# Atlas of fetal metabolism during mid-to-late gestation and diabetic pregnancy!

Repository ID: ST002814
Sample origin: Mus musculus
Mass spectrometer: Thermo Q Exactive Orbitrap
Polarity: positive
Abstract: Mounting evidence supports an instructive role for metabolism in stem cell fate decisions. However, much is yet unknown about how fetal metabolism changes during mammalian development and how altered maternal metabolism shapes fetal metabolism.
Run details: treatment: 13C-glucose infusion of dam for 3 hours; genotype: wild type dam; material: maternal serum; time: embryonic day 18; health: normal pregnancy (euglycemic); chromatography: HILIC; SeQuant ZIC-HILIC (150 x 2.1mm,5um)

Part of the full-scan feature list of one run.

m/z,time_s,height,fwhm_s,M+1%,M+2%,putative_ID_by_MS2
132.035,433,1.6e6,12,5,-,
132.115,433,1.3e6,12,-,-,
270.117,433,8.8e5,15,29,19,
132.083,433,4.8e5,27,-,-,
132.086,433,4.5e5,18,-,-,
523.046,433,3.5e5,25,-,-,
132.076,436,1.8e8,25,5,1,Creatine; C4H9N3O2 [M+H]+
130.050,436,1.1e7,9,-,-,
133.073,436,2.0e6,15,5,-,
215.069,436,1.6e6,21,12,6,
315.148,436,6.1e5,24,17,10,
465.097,436,4.6e5,18,25,9,
230.095,436,4.1e5,25,-,-,
773.074,436,3.7e5,22,23,31,
84.045,436,3.5e5,9,-,-,
590.111,436,3.4e5,15,-,-,
114.066,436,3.2e5,28,-,-,
263.145,436,3.0e5,18,-,-,
312.138,436,2.9e5,21,-,-,
132.117,439,1.7e6,25,5,-,
132.037,439,1.5e6,12,5,-,
132.071,439,1.3e6,18,-,-,
251.035,439,1.2e6,25,-,-,
132.072,439,1.2e6,25,-,-,
132.081,439,1.2e6,25,-,-,
132.095,439,5.0e5,34,-,-,
108.011,439,4.3e5,25,-,-,
126.022,442,1.2e7,25,2,4,
132.093,442,2.1e6,31,5,-,
147.028,442,1.5e6,19,16,7,
147.058,442,1.4e6,15,-,-,
143.048,442,9.8e5,28,-,-,
147.052,442,4.5e5,24,19,-,
129.066,442,3.4e5,28,-,-,
132.087,442,3.3e5,15,-,-,
147.088,442,3.1e5,12,-,-,
130.089,442,3.0e5,25,-,-,
130.065,442,3.0e5,19,-,-,
132.057,445,3.0e6,19,-,-,
147.123,445,2.2e6,12,16,9,
147.027,445,1.1e6,12,-,-,
147.084,445,4.1e5,33,-,-,
147.076,448,2.0e8,28,16,9,Glutamine; C5H10N2O3 [M+H]+
130.050,448,2.6e7,18,-,-,
150.086,448,5.6e6,28,9,3,
131.053,448,4.8e6,28,7,-,
148.073,448,1.6e6,25,18,10,
84.045,448,7.9e5,18,12,9,
101.071,448,4.5e5,28,11,-,C4H9N2O+
522.118,448,3.0e5,18,25,-,
293.144,451,1.7e6,18,29,18,
190.118,451,5.0e5,31,11,-,
133.060,454,2.8e6,25,6,-,
147.029,454,1.9e6,16,15,8,
147.124,454,1.6e6,18,-,-,
147.097,454,1.4e6,12,15,-,
147.070,454,1.2e6,31,-,-,
169.058,454,8.6e5,18,-,-,C5H10N2O3 [M+Na]+
132.060,454,6.7e5,12,-,-,
147.068,454,4.9e5,28,-,-,
132.058,457,2.5e6,37,-,-,
177.086,457,5.6e5,21,-,-,
358.163,457,3.8e5,27,18,12,
446.185,460,2.0e6,18,16,4,C16H32NO13+
363.149,460,2.9e5,15,-,-,
249.107,464,8.4e6,15,9,-,C9H17N2O6+
219.097,464,3.3e5,21,26,-,
456.058,466,8.8e5,18,16,-,
517.127,466,6.1e5,18,-,-,
477.112,466,4.1e5,21,25,12,
134.044,466,4.0e5,27,-,-,
217.081,469,4.4e6,21,8,-,C8H13N2O5+
511.106,469,2.4e6,18,29,15,
106.050,469,1.4e6,12,9,-,
288.074,469,1.1e6,27,21,7,
661.582,469,3.6e5,15,-,-,
826.098,469,2.9e5,12,-,-,
293.163,469,2.9e5,34,-,-,
331.043,472,1.0e8,21,11,2,
372.070,472,1.1e7,24,13,2,
661.080,472,9.0e6,18,22,5,
496.062,472,3.0e6,18,31,-,
335.036,472,2.1e6,21,10,-,
436.086,472,7.7e5,21,16,-,
150.086,472,6.8e5,15,-,-,
73.453,472,4.7e5,15,-,-,
353.025,472,4.1e5,24,-,-,
256.057,472,3.5e5,12,-,-,
665.072,472,3.4e5,18,-,-,
623.133,472,3.2e5,24,34,-,
349.054,475,2.3e6,18,12,-,C16H13O9+
292.963,475,1.4e6,22,10,-,
160.060,475,1.2e6,28,7,-,
186.539,475,9.8e5,18,11,-,
331.110,475,7.8e5,18,-,-,
653.091,475,5.3e5,15,67,-,
975.139,475,5.1e5,15,58,28,
390.080,475,4.6e5,24,-,-,
293.062,475,3.9e5,28,-,-,
308.090,475,3.8e5,71,16,-,
293.119,475,3.8e5,28,-,-,
73.273,475,3.6e5,28,-,-,
293.029,475,3.3e5,30,-,-,
293.097,478,1.8e8,28,11,2,EDTA; C10H16N2O8 [M+H]+
645.103,478,5.7e6,19,34,18,
488.073,478,1.2e6,15,47,-,
331.208,478,3.4e5,15,-,-,
314.917,478,3.4e5,22,-,-,
102.054,478,3.2e5,25,-,-,
315.066,482,5.2e7,22,23,13,
184.073,482,2.3e6,28,6,-,C5H15NO4P+
293.083,482,1.4e6,25,-,-,
293.080,482,1.3e6,28,-,-,
148.060,482,6.6e5,28,14,7,
293.124,482,3.4e5,22,-,-,
499.057,482,2.9e5,22,19,-,
629.125,485,1.5e6,22,44,37,
315.051,485,3.2e5,19,-,-,
176.103,488,1.2e7,25,19,5,Citrulline; C6H13N3O3 [M+H]+
162.076,488,7.3e5,22,6,31,
346.008,488,3.7e5,22,-,-,
118.061,488,3.5e5,25,-,-,
159.076,491,1.8e6,28,19,5,
132.076,491,1.7e6,25,-,-,
317.055,494,5.1e5,51,12,-,
357.007,494,4.9e5,22,20,63,
355.010,497,8.9e5,19,-,-,
354.010,497,5.7e5,19,-,-,
276.118,500,1.6e6,22,25,14,C10H18N3O6+
118.086,500,7.2e5,127,-,-,
235.092,503,1.4e7,25,9,1,
350.014,503,6.5e5,19,-,-,
192.032,503,4.7e5,22,13,-,
349.016,507,7.4e5,19,-,-,
241.030,510,7.4e5,22,8,8,Cystine; C6H12N2O4S2 [M+H]+
315.078,516,8.6e6,48,11,2,
372.189,519,3.4e5,32,-,-,
413.043,532,3.8e5,49,-,-,
293.226,542,3.2e5,16,-,-,
192.050,549,1.7e6,22,7,-,
309.165,561,3.6e5,23,28,12,
337.170,565,4.0e5,23,30,13,
104.107,568,3.5e6,19,5,-,C5H14NO [M]+
427.094,571,4.3e5,16,-,-,
175.144,575,5.3e5,22,-,-,
292.968,578,2.3e6,22,-,-,
292.958,578,9.7e5,25,-,-,
354.040,578,2.9e5,22,-,-,
293.089,581,3.6e7,12,-,-,
293.084,581,2.0e7,15,-,-,
293.154,581,4.8e6,19,13,-,
331.044,581,9.8e5,28,19,-,
293.097,584,6.3e8,28,11,2,EDTA; C10H16N2O8 [M+H]+
102.054,584,1.6e6,9,-,-,
585.187,584,1.5e6,28,27,-,C20H33N4O16+
132.065,584,7.5e5,19,-,-,
247.092,584,4.8e5,24,-,-,
88.039,584,4.0e5,12,-,-,
293.150,587,5.8e6,28,11,-,
293.080,587,5.4e6,28,12,-,
160.060,587,3.5e6,28,6,-,C6H10NO4+
293.163,587,1.4e6,22,-,-,
73.273,587,1.1e6,28,-,-,
293.065,587,9.2e5,15,-,-,
132.065,587,8.7e5,22,-,-,
471.005,587,7.0e5,34,14,15,
293.145,590,2.1e6,25,-,-,
293.026,590,1.1e6,31,-,-,
293.223,593,1.0e6,18,-,-,
293.234,596,1.6e6,16,-,-,
293.056,596,4.6e5,25,-,-,
203.150,599,1.5e6,25,10,-,C8H19N4O2+
293.158,599,3.9e5,13,-,-,
504.184,605,3.9e5,63,-,-,
315.078,608,1.7e7,32,11,2,EDTA; C10H16N2O8 [M+Na]+
331.053,608,7.7e5,23,9,7,
292.967,622,7.7e5,29,11,-,
118.086,625,5.3e5,32,-,-,
292.959,628,4.8e5,13,-,-,
189.159,637,5.0e5,25,10,-,C9H21N2O2+
210.060,644,9.8e5,19,19,8,
215.016,650,9.3e5,26,19,7,
191.138,650,7.3e5,22,8,-,
133.097,656,4.8e6,23,0,2,
116.071,656,1.1e6,23,8,2,C5H9NO2 [M+H]+
134.100,656,4.2e5,23,-,-,
115.087,656,4.1e5,23,-,-,
161.128,681,2.5e6,18,8,-,N-Methyllysine; C7H16N2O2 [M+H]+
137.071,713,5.1e5,21,7,-,
147.065,719,5.7e5,27,7,-,
147.094,719,3.9e5,10,10,-,
147.118,719,3.4e5,27,-,-,
147.112,723,5.5e7,27,7,-,
130.086,723,3.4e6,27,8,1,C6H12NO2+
169.094,723,2.5e6,34,-,-,
293.217,723,2.3e6,23,13,1,
358.199,723,1.3e6,27,14,4,
315.199,723,5.8e5,27,13,-,
191.076,723,4.5e5,47,7,-,
148.109,723,4.1e5,27,6,-,
213.098,723,3.1e5,267,10,-,
191.102,723,3.0e5,30,7,-,
147.092,726,5.6e5,20,7,-,
147.132,726,4.0e5,30,10,-,
118.086,729,4.4e5,20,-,-,C5H12NO2+
212.094,732,4.3e6,267,-,-,C7H18NO4S+
147.161,732,3.4e5,13,-,-,
175.144,746,3.5e5,20,9,-,
175.057,749,3.4e5,17,9,-,
175.118,753,3.4e7,33,10,1,Arginine; C6H14N4O2 [M+H]+
197.100,753,5.7e5,30,9,2,Arginine; C6H14N4O2 [M+Na]+
176.116,753,4.7e5,33,6,-,
189.134,779,1.0e6,31,8,-,Homoarginine; C7H16N4O2 [M+H]+
175.118,818,3.9e6,14,-,-,Arginine; C6H14N4O2 [M+H]+
118.086,835,4.9e5,249,-,-,C5H12NO2+
104.071,878,4.3e5,257,-,-,
234.076,920,3.8e5,323,-,-,
128.915,982,4.8e5,28,-,-,
128.992,985,5.4e5,13,-,-,
128.948,985,3.0e5,25,-,-,
128.953,988,5.2e7,28,1,1,
168.945,988,2.8e7,28,1,1,
234.917,988,1.5e7,22,2,1,
296.917,988,9.6e6,22,4,2,
274.909,988,8.0e6,22,2,1,
318.899,988,6.6e6,22,3,2,
380.899,988,4.7e6,22,5,3,
274.935,988,4.0e6,28,4,2,
526.881,988,3.5e6,22,7,4,
358.917,988,3.4e6,22,5,3,
340.880,988,3.2e6,22,3,2,
212.935,988,3.1e6,25,3,1,
402.881,988,2.3e6,22,4,3,
106.972,988,2.3e6,32,1,-,
464.881,988,2.1e6,22,5,3,
252.927,988,2.0e6,22,3,-,
548.863,988,1.8e6,22,7,4,
486.863,988,1.5e6,22,6,3,
632.845,988,1.3e6,22,11,5,
380.873,988,1.3e6,22,4,-,
610.863,988,1.3e6,22,9,5,
442.899,988,1.2e6,22,8,4,
424.863,988,1.2e6,22,5,3,
716.827,988,1.0e6,19,10,5,
570.845,988,9.5e5,22,6,4,
694.845,988,9.5e5,22,10,6,
446.844,988,8.5e5,22,4,-,
800.809,988,7.0e5,19,11,5,
654.827,988,6.6e5,19,8,5,
208.938,988,5.4e5,22,-,-,
778.827,988,5.1e5,19,12,8,
884.791,988,4.6e5,19,12,-,
508.845,988,4.3e5,22,-,-,
738.808,988,3.7e5,19,10,-,
592.826,988,3.5e5,19,7,-,
676.808,988,3.2e5,19,9,-,
128.993,991,5.7e5,25,-,-,
118.086,991,4.8e5,415,7,-,C5H12NO2+
128.949,991,3.0e5,28,-,-,
128.969,994,4.9e5,32,-,-,
128.938,997,4.2e5,13,-,-,
334.872,1001,1.9e6,22,4,6,
396.873,1001,1.3e6,22,5,8,
542.855,1001,1.2e6,19,8,8,
356.854,1001,8.1e5,19,4,7,
564.837,1001,6.0e5,19,7,7,
480.855,1001,6.0e5,19,-,-,
418.855,1001,5.8e5,19,-,-,
396.847,1001,4.5e5,19,-,-,
458.873,1001,4.4e5,19,-,-,
648.819,1001,4.2e5,16,-,-,
502.836,1001,3.8e5,19,-,-,
626.837,1001,3.5e5,19,-,-,
440.837,1001,3.0e5,19,-,-,
732.800,1001,2.9e5,16,-,-,
710.819,1001,2.9e5,16,-,-,
184.919,1004,9.2e6,26,1,7,
250.891,1004,5.0e6,19,2,7,
312.891,1004,2.9e6,19,3,6,
290.883,1004,2.2e6,22,3,6,
228.909,1004,1.6e6,23,2,7,
290.909,1004,1.0e6,23,4,6,
374.891,1004,8.2e5,19,5,6,
268.901,1004,6.2e5,19,-,-,
144.927,1007,2.7e7,29,1,8,
78.956,1007,3.1e6,16,-,-,
306.857,1007,1.2e6,23,-,-,
350.846,1007,1.0e6,23,4,12,
412.847,1007,8.1e5,23,4,15,
558.829,1007,7.9e5,19,8,15,
372.828,1007,4.9e5,19,-,-,
580.811,1007,4.0e5,16,-,-,
496.829,1007,3.5e5,19,-,-,
474.847,1007,3.4e5,23,10,14,
434.828,1007,3.2e5,19,-,-,
266.864,1010,3.1e6,23,2,13,
328.865,1010,1.6e6,23,4,14,
244.883,1010,1.0e6,26,-,-,
122.945,1010,8.8e5,26,-,-,
306.883,1010,7.4e5,26,6,14,
574.803,1010,5.6e5,23,6,21,
390.865,1010,4.5e5,23,-,-,
596.784,1010,3.1e5,20,11,24,
144.908,1010,3.0e5,20,-,-,
200.893,1013,4.9e6,26,1,15,
282.838,1013,1.6e6,27,-,-,
344.838,1013,8.2e5,27,4,23,
322.831,1013,5.8e5,23,-,-,
428.820,1013,5.2e5,23,-,-,
366.820,1013,4.9e5,23,-,-,
160.901,1017,1.5e7,30,1,15,
78.956,1017,3.1e6,30,-,-,
260.857,1017,9.1e5,27,-,-,
284.836,1017,3.7e5,27,-,-,
590.776,1017,3.4e5,23,7,31,
176.875,1020,4.4e6,30,1,21,
94.930,1020,2.6e6,20,-,-,
216.867,1020,1.4e6,27,2,22,
138.919,1020,7.0e5,30,-,-,
298.812,1020,5.5e5,27,-,-,
322.857,1020,5.0e5,27,4,21,
96.928,1020,4.3e5,33,-,-,
360.812,1020,3.3e5,27,-,-,
250.050,1030,6.5e5,57,7,-,C7H17KNO4S+
94.930,1034,2.4e6,20,-,-,
78.956,1040,1.0e6,24,-,-,
171.112,1108,3.0e5,175,-,-,C8H15N2O2+
168.945,1122,5.2e5,72,-,-,
160.901,1176,5.1e5,61,1,14,
234.076,1365,5.7e5,148,7,6,
212.094,1389,6.0e6,252,8,1,C7H18NO4S+
276.195,1392,6.7e5,41,18,-,C17H26NO2+
202.179,1396,4.1e5,62,11,-,
